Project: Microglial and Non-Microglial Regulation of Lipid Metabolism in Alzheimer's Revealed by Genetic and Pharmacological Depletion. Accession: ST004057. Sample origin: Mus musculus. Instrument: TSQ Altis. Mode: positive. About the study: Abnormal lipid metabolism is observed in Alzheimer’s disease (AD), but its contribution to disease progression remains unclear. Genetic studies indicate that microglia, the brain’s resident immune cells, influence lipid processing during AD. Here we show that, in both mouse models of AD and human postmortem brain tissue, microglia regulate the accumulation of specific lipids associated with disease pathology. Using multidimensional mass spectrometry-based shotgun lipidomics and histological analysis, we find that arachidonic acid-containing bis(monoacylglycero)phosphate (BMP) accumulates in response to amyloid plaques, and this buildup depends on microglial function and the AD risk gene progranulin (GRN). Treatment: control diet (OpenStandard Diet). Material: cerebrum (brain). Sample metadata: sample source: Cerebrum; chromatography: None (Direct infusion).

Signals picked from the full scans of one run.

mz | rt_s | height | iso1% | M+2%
948.7 | 405 | 1.9e5 | - | -
993.0 | 406 | 2.0e5 | - | -
935.9 | 406 | 1.9e5 | - | -
962.2 | 406 | 1.8e5 | - | -
948.3 | 406 | 1.6e5 | - | -
873.5 | 408 | 1.9e5 | - | -
606.1 | 408 | 1.8e5 | - | -
996.6 | 408 | 1.8e5 | - | -
932.1 | 408 | 1.7e5 | - | -
664.0 | 409 | 2.0e5 | - | -
945.4 | 410 | 1.9e5 | - | -
932.4 | 410 | 2.0e5 | - | -
934.3 | 411 | 2.0e5 | - | -
959.1 | 411 | 1.4e5 | - | -
620.1 | 412 | 1.9e5 | - | -
954.2 | 414 | 1.9e5 | - | -
612.0 | 415 | 1.9e5 | - | -
963.1 | 416 | 1.9e5 | - | -
